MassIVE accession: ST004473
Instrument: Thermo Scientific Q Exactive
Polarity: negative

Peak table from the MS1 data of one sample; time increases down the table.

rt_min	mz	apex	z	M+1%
3.99	133.992	4.6e4	-	-
3.99	243.054	4.4e4	-	-
3.99	213.964	4.4e4	-	-
3.99	138.092	4.0e4	-	-
4.00	297.244	4.0e5	1	22
4.00	214.109	2.7e5	1	10
4.00	185.155	2.3e5	-	-
4.00	512.268	2.0e5	1	26
4.00	309.174	1.1e5	-	-
4.00	248.080	9.9e4	-	-
4.00	257.240	9.4e4	-	-
4.00	215.119	9.0e4	-	-
4.00	213.015	8.1e4	-	-
4.00	249.088	7.0e4	-	-
4.00	161.036	7.0e4	-	-
4.00	279.164	7.0e4	-	-
4.00	241.039	5.9e4	-	-
4.00	147.012	5.7e4	-	-
4.00	131.037	5.3e4	-	-
4.00	162.002	5.2e4	-	-
4.00	123.045	5.2e4	-	-
4.00	321.211	5.1e4	-	-
4.00	205.062	4.5e4	-	-
4.01	393.278	2.4e5	1	26
4.01	132.082	2.0e5	-	-
4.01	365.247	1.8e5	-	-
4.01	293.179	1.7e5	1	16
4.01	157.998	1.6e5	-	-
4.01	421.227	1.6e5	-	-
4.01	84.009	1.6e5	-	-
4.01	203.083	1.5e5	-	-
4.01	187.098	1.4e5	-	-
4.01	191.979	9.9e4	-	-
4.01	248.033	9.4e4	-	-
4.01	300.114	8.1e4	-	-
4.01	255.104	7.7e4	-	-
4.01	131.071	6.7e4	-	-
4.01	108.045	6.3e4	-	-
4.01	135.945	5.0e4	-	-
4.01	283.228	4.0e4	-	-
4.04	217.062	4.4e5	-	-
4.04	173.072	2.8e5	-	-
4.04	327.077	2.2e5	-	-
4.04	97.965	1.3e5	-	-
4.04	295.228	1.2e5	-	-
4.04	173.004	1.1e5	-	-
4.04	367.244	1.0e5	-	-
4.04	201.103	1.0e5	-	-
4.04	372.304	8.0e4	-	-
4.04	329.153	7.0e4	-	-
4.04	291.210	6.5e4	-	-
4.04	117.046	6.2e4	-	-
4.04	168.030	5.8e4	-	-
4.04	293.212	5.5e4	-	-
4.04	144.035	5.3e4	-	-
4.04	202.072	5.3e4	-	-
4.04	255.197	4.8e4	-	-
4.04	319.241	4.6e4	-	-
4.04	99.962	4.5e4	-	-
4.04	263.129	4.1e4	-	-
4.04	463.283	4.0e4	-	-
4.06	136.040	2.8e5	-	-
4.06	369.068	2.5e5	-	-
4.06	254.023	1.7e5	-	-
4.06	299.259	1.6e5	-	-
4.06	165.019	1.5e5	-	-
4.06	131.038	1.5e5	-	-
4.06	200.093	1.5e5	-	-
4.06	158.127	1.5e5	-	-
4.06	289.102	1.4e5	-	-
4.06	149.061	1.2e5	-	-
4.06	118.066	9.4e4	-	-
4.06	227.165	8.6e4	-	-
4.06	212.129	8.0e4	-	-
4.06	241.181	7.9e4	-	-
4.06	254.070	5.3e4	-	-
4.06	189.067	4.9e4	-	-
4.09	116.051	3.8e5	-	-
4.09	250.049	3.7e5	-	-
4.09	195.089	3.6e5	-	-
4.09	219.078	3.4e5	-	-
4.09	313.095	3.3e5	-	-
4.09	330.482	3.0e5	-	-
4.09	255.055	2.6e5	-	-
4.09	93.035	2.4e5	-	-
4.09	188.035	2.3e5	-	-
4.09	196.062	2.3e5	-	-
4.09	355.985	2.2e5	-	-
4.09	162.020	2.2e5	-	-
4.09	124.040	2.0e5	-	-
4.09	409.093	1.9e5	-	-
4.09	156.030	1.9e5	-	-
4.09	106.923	1.8e5	-	-
4.09	217.042	1.8e5	-	-
4.09	331.480	1.6e5	-	-
4.09	271.228	1.6e5	-	-
4.09	165.056	1.4e5	-	-
4.09	213.150	1.2e5	-	-
4.09	279.099	1.2e5	-	-
4.09	267.091	1.1e5	-	-
4.09	233.003	1.0e5	-	-
4.09	128.072	9.3e4	-	-
4.09	218.093	9.3e4	-	-
4.09	181.073	9.2e4	-	-
4.09	150.056	9.1e4	-	-
4.09	231.066	9.0e4	-	-
4.09	349.202	8.9e4	-	-
4.09	283.192	8.7e4	-	-
4.09	199.134	8.6e4	-	-
4.09	311.223	8.4e4	-	-
4.09	155.083	8.4e4	-	-
4.09	311.141	8.4e4	-	-
4.09	243.028	8.1e4	-	-
4.09	185.118	7.7e4	-	-
4.09	184.052	7.1e4	-	-
4.09	92.051	6.7e4	-	-
4.09	227.129	6.6e4	-	-
4.09	264.088	6.4e4	-	-
4.09	257.051	6.0e4	-	-
4.09	187.134	5.9e4	-	-
4.09	125.036	5.6e4	-	-
4.09	313.239	5.3e4	-	-
4.09	381.192	5.2e4	-	-
4.09	239.129	5.2e4	-	-
4.09	122.025	5.1e4	-	-
4.09	285.207	5.1e4	-	-
4.09	211.134	5.1e4	-	-
4.09	178.051	4.3e4	-	-
4.09	168.057	4.3e4	-	-
4.09	110.025	4.3e4	-	-
4.11	301.983	4.4e5	-	-
4.11	303.980	3.6e5	-	-
4.11	329.483	3.6e5	-	-
4.11	125.946	3.2e5	-	-
4.11	356.983	2.8e5	-	-
4.11	762.509	2.7e5	1	51
4.11	246.982	2.6e5	-	-
4.11	250.977	2.6e5	-	-
4.11	328.485	2.6e5	-	-
4.11	462.990	2.5e5	1	28
4.11	247.120	2.3e5	-	-
4.11	165.078	2.2e5	-	-
4.11	354.986	2.2e5	-	-
4.11	738.509	2.0e5	1	45
4.11	299.986	2.0e5	-	-
4.11	154.051	1.9e5	-	-
4.11	108.920	1.7e5	-	-
4.11	327.486	1.7e5	-	-
4.11	460.993	1.6e5	-	-
4.11	283.097	1.5e5	-	-
4.11	305.977	1.3e5	-	-
4.11	790.540	1.3e5	1	44
4.11	357.982	1.2e5	-	-
4.11	351.218	1.1e5	-	-
4.11	170.046	1.0e5	-	-
4.11	140.035	1.0e5	-	-
4.11	263.115	9.8e4	-	-
4.11	409.987	9.2e4	-	-
4.11	209.046	9.0e4	-	-
4.11	137.083	8.8e4	-	-
4.11	299.092	8.5e4	-	-
4.11	515.993	8.1e4	-	-
4.11	517.990	8.0e4	-	-
4.11	252.974	8.0e4	-	-
4.11	358.980	7.7e4	-	-
4.11	407.989	7.7e4	-	-
4.11	324.136	7.6e4	-	-
4.11	373.116	7.5e4	-	-
4.11	277.156	7.4e4	-	-
4.11	383.485	7.0e4	-	-
4.11	411.983	6.6e4	-	-
4.11	353.988	6.5e4	-	-
4.11	110.917	5.9e4	-	-
4.11	742.540	5.4e4	-	-
4.11	513.995	4.9e4	-	-
4.13	71.014	2.7e5	-	-
4.13	840.533	1.9e5	1	53
4.13	868.564	7.5e4	-	-
4.13	714.509	7.1e4	-	-
4.16	816.532	3.3e5	1	46
4.16	844.564	3.2e5	1	47
4.16	868.608	2.1e5	1	52
4.16	840.577	1.8e5	1	48
4.16	342.080	1.3e5	-	-
4.16	864.577	1.0e5	1	46
4.16	892.608	4.8e4	-	-
4.18	820.563	1.1e5	1	47
4.18	135.895	1.1e5	-	-
4.18	193.108	6.6e4	-	-
4.18	132.057	4.0e4	-	-
4.21	792.532	2.2e5	1	46
4.21	187.051	2.1e5	-	-
4.21	76.970	2.0e5	-	-
4.21	95.980	9.6e4	-	-
4.21	844.607	8.1e4	1	51
4.21	96.977	6.4e4	-	-
4.21	250.982	5.2e4	-	-
4.21	172.958	4.7e4	-	-
4.21	300.968	4.0e4	-	-
4.21	194.906	3.9e4	-	-
4.21	137.892	3.8e4	-	-
4.23	208.935	2.8e5	-	-
4.23	816.576	1.4e5	1	49
4.23	210.932	1.2e5	-	-
4.23	312.909	9.4e4	1	23
4.23	818.593	5.2e4	1	39
4.23	220.971	4.8e4	-	-
4.26	330.919	3.4e5	1	22
4.26	171.004	9.5e4	-	-
4.26	329.923	8.5e4	-	-
4.26	169.007	8.5e4	-	-
4.26	257.925	5.2e4	-	-
4.26	174.964	5.2e4	-	-
4.26	254.939	4.3e4	-	-
4.26	154.947	3.8e4	-	-
4.28	136.892	3.3e5	-	-
4.28	181.062	2.6e5	-	-
4.28	98.967	2.4e5	-	-
4.28	258.921	2.0e5	-	-
4.28	116.004	1.8e5	-	-
4.28	108.902	1.5e5	-	-
4.28	224.008	1.4e5	-	-
4.28	118.001	1.2e5	-	-
4.28	276.932	1.0e5	-	-
4.28	276.978	9.4e4	-	-
4.28	252.942	9.4e4	-	-
4.28	150.887	6.9e4	-	-
4.28	175.001	6.6e4	-	-
4.28	132.900	4.8e4	-	-
4.28	236.033	4.5e4	-	-
4.28	166.984	4.3e4	-	-
4.28	130.060	4.2e4	-	-
4.28	278.975	3.9e4	-	-
4.31	173.004	1.7e5	-	-
4.31	200.932	1.1e5	-	-
4.31	152.884	6.6e4	-	-
4.31	183.999	4.8e4	-	-
4.31	92.899	4.3e4	-	-
4.33	252.055	1.0e5	-	-
4.33	198.935	9.2e4	-	-
4.33	226.005	6.2e4	-	-
4.33	202.929	5.6e4	-	-
4.35	78.986	4.7e4	-	-
4.38	531.124	1.1e5	1	23
4.38	407.166	8.9e4	-	-
4.38	80.965	4.5e4	-	-
4.38	586.124	4.3e4	-	-
4.38	92.957	4.0e4	-	-
4.40	442.144	8.2e4	-	-
4.40	156.001	6.3e4	-	-
4.40	406.430	5.5e4	-	-
4.43	172.088	1.7e5	1	14
4.43	165.041	4.4e4	-	-
4.43	118.970	4.1e4	-	-
4.45	216.078	1.3e5	-	-
4.48	179.038	1.9e5	-	-
4.48	237.003	4.7e4	-	-
4.50	222.010	1.1e5	-	-
4.50	182.002	4.5e4	-	-
4.52	219.176	3.8e5	1	16
4.55	124.052	2.2e5	-	-
4.62	148.040	3.4e5	-	-
4.62	187.051	1.1e5	-	-
4.62	241.039	7.9e4	-	-
4.72	109.041	1.8e5	-	-
4.87	158.046	2.4e5	-	-
4.89	184.062	9.1e4	-	-
4.92	335.125	1.8e5	1	19
4.92	371.102	9.1e4	-	-
4.94	305.115	5.4e4	-	-
5.06	514.284	5.7e4	-	-
5.16	257.068	5.2e4	-	-
5.26	925.011	4.6e4	-	-
5.38	627.991	4.1e4	-	-
5.40	141.029	5.2e4	-	-
5.40	755.507	4.7e4	-	-
5.40	196.064	4.6e4	-	-
5.53	70.965	5.0e4	-	-
5.60	885.550	1.1e5	1	53
5.60	301.108	8.9e4	-	-
5.60	333.110	4.6e4	-	-
5.62	586.664	4.6e4	-	-
5.62	587.995	4.1e4	-	-
5.62	928.340	4.1e4	-	-
5.62	643.661	3.8e4	-	-
5.65	764.008	5.0e4	-	-
5.65	236.033	4.2e4	-	-
5.67	800.007	4.8e4	-	-
5.67	944.678	4.6e4	-	-
5.70	728.005	4.8e4	-	-
5.70	464.486	4.2e4	-	-
5.70	695.001	3.9e4	-	-
5.72	335.125	1.7e5	-	-
5.72	819.673	4.0e4	-	-
5.74	371.102	8.2e4	-	-
5.82	180.947	3.9e4	-	-
5.87	758.502	5.7e4	-	-
5.87	70.927	5.3e4	-	-
5.87	140.923	5.2e4	-	-
5.87	142.919	5.0e4	-	-
5.87	72.923	4.3e4	-	-
5.87	195.890	4.1e4	-	-
5.89	593.501	4.9e4	-	-
5.94	463.488	4.3e4	-	-
5.94	624.662	4.1e4	-	-
5.94	533.660	4.1e4	-	-
5.94	821.002	3.9e4	-	-
5.96	704.499	6.3e4	1	67
5.96	497.992	4.7e4	-	-
5.96	391.653	4.6e4	-	-
5.96	622.665	4.2e4	-	-
5.96	627.990	4.0e4	-	-
6.01	372.304	6.8e4	-	-
6.01	925.012	6.1e4	-	-
6.01	820.338	4.9e4	-	-
6.04	206.082	4.0e4	-	-
6.06	696.998	4.0e4	-	-
6.06	500.655	3.9e4	-	-
6.08	141.030	6.3e4	-	-
6.08	624.660	4.6e4	-	-
6.11	498.657	6.0e4	-	-
6.11	293.180	4.2e4	-	-
6.11	639.002	3.9e4	-	-
6.11	978.682	3.9e4	-	-
6.13	393.278	1.1e5	-	-
6.13	703.501	6.8e4	-	-
6.13	917.510	5.6e4	-	-
6.13	555.323	5.0e4	-	-
6.13	355.485	4.6e4	-	-
6.16	819.672	5.4e4	-	-
6.16	273.484	4.4e4	-	-
6.18	929.005	5.3e4	-	-
6.20	755.506	5.4e4	-	-
6.20	748.336	5.2e4	-	-
6.20	732.998	4.5e4	-	-
6.23	759.500	4.9e4	-	-
6.23	890.010	4.6e4	-	-
6.25	928.341	7.3e4	-	-
6.25	756.504	6.0e4	-	-
6.28	227.087	6.7e4	-	-
6.28	702.503	5.2e4	-	-
6.28	804.668	4.6e4	-	-
6.30	205.047	1.5e5	-	-
6.30	757.503	7.1e4	-	-
6.30	980.679	6.0e4	-	-
6.30	205.039	6.0e4	-	-
6.30	170.071	5.7e4	-	-
6.30	89.942	4.1e4	-	-
6.32	728.006	6.5e4	1	66
6.32	167.054	6.2e4	-	-
6.32	207.044	6.1e4	-	-
6.32	89.043	5.7e4	-	-
6.32	820.339	4.1e4	-	-
6.35	161.047	9.0e4	-	-
6.35	782.008	7.8e4	-	-
6.35	467.982	5.4e4	-	-
6.37	168.136	9.4e4	-	-
6.37	731.001	8.0e4	-	-
6.37	821.004	7.4e4	-	-
6.37	620.003	5.5e4	-	-
6.37	749.668	4.9e4	-	-
6.37	693.670	4.8e4	-	-
6.37	943.513	4.6e4	-	-
6.39	696.998	5.5e4	-	-
6.39	323.011	5.1e4	-	-
6.42	167.997	9.5e4	-	-
6.42	679.662	5.7e4	-	-
6.42	890.010	4.7e4	-	-
6.42	494.484	4.6e4	-	-
6.42	111.020	3.9e4	-	-
6.44	122.061	4.1e5	-	-
6.44	243.082	1.5e5	-	-
6.44	108.046	1.3e5	-	-
6.44	927.009	1.0e5	-	-
6.44	819.675	4.4e4	-	-
6.44	183.005	3.9e4	-	-
6.47	106.041	3.7e5	-	-
6.47	221.053	5.7e4	-	-
6.49	118.041	3.0e5	-	-
6.49	801.340	1.2e5	-	-
6.49	891.009	5.5e4	2	95
6.51	183.061	2.7e5	-	-
6.51	215.071	1.1e5	-	-
6.51	837.674	7.2e4	-	-
6.51	167.998	7.1e4	-	-
6.51	918.010	6.4e4	-	-
6.51	747.003	5.6e4	-	-
6.51	217.068	4.0e4	-	-
6.54	834.012	1.5e5	-	-
6.54	220.031	1.4e5	-	-
6.54	534.326	6.5e4	-	-
6.54	622.665	6.5e4	-	-
6.54	424.991	5.9e4	-	-
6.54	121.053	4.7e4	-	-
6.54	758.500	4.4e4	-	-
6.54	931.759	4.0e4	-	-
6.56	928.340	7.4e4	-	-
6.56	585.998	6.3e4	-	-
6.56	870.678	6.0e4	-	-
6.59	600.490	7.2e4	-	-
